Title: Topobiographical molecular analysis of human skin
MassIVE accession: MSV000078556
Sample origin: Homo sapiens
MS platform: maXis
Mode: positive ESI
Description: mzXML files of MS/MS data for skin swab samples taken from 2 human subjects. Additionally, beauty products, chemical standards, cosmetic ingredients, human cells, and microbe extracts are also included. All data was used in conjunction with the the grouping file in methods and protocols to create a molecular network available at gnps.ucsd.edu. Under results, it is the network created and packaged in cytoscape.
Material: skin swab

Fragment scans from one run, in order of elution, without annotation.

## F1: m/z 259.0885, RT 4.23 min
97.066; 33
101.059; 32
105.032; 33
107.085; 29
131.110; 33
135.119; 32
149.089; 32
163.076; 32
185.052; 33
187.176; 33
207.135; 33
209.146; 38
227.053; 32
236.093; 73
239.157; 36
245.104; 67
257.087; 38
257.245; 100

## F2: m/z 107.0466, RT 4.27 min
106.035; 5
106.077; 4
107.049; 100
107.085; 5

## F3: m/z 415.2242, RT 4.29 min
107.085; 17
123.049; 16
125.095; 29
138.059; 16
165.084; 16
171.100; 87
189.113; 39
209.115; 32
223.110; 17
227.127; 100
228.130; 52
261.113; 34
264.112; 16
271.157; 17
279.158; 17
377.271; 16
397.220; 46
399.217; 23

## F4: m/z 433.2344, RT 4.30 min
125.095; 6
171.100; 8
172.100; 5
189.109; 6
227.127; 97
228.128; 8
245.138; 67
246.142; 7
397.220; 34
398.221; 8
415.231; 100
416.233; 14
417.241; 5

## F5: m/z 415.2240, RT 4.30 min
98.974; 21
103.052; 20
125.095; 30
153.092; 21
171.104; 44
189.114; 34
205.015; 23
227.127; 88
228.128; 34
250.181; 21
261.109; 100
279.078; 23
290.170; 33
309.337; 21
363.261; 34
378.875; 23
379.247; 42
398.225; 25

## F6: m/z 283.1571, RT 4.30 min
96.976; 6
105.070; 6
107.049; 100
108.052; 16
109.098; 6
115.060; 6
121.073; 7
133.065; 8
144.056; 7
145.103; 11
148.085; 7
149.137; 7
164.160; 8
167.152; 6
189.126; 29
191.188; 6
265.170; 6
265.209; 10

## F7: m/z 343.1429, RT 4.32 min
105.034; 42
106.036; 13
139.084; 8
153.089; 10
163.074; 100
163.105; 8
164.078; 17
169.129; 9
181.122; 8
195.099; 10
197.107; 9
199.111; 8
209.031; 9
209.117; 9
217.163; 9
268.167; 9
289.178; 8
291.197; 9

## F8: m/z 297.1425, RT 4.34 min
107.049; 100
108.052; 8
133.064; 15
257.246; 12

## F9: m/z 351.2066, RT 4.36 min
109.104; 10
119.083; 8
139.077; 8
143.105; 9
149.084; 10
165.997; 9
173.129; 8
212.133; 9
260.160; 9
265.151; 9
266.137; 8
283.041; 8
308.118; 8
308.265; 8
332.208; 9
349.194; 35
349.248; 8
351.211; 100

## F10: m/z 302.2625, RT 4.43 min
91.054; 6
110.060; 4
135.118; 5
149.094; 4
183.175; 12
200.201; 8
236.236; 22
237.234; 8
248.234; 7
249.180; 6
254.246; 6
264.232; 5
266.246; 100
267.249; 31
284.259; 14
285.272; 11

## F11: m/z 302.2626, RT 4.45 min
119.084; 4
149.096; 5
183.174; 6
234.220; 6
236.235; 17
266.247; 100
267.250; 17
268.250; 5
284.257; 14

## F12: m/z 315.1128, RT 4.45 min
105.034; 35
121.103; 8
123.080; 7
127.071; 7
135.082; 8
135.117; 7
149.059; 100
150.062; 17
155.106; 7
177.092; 9
191.108; 7
197.060; 7
221.119; 7
229.104; 7
253.073; 7
281.149; 9
284.102; 7
293.141; 7
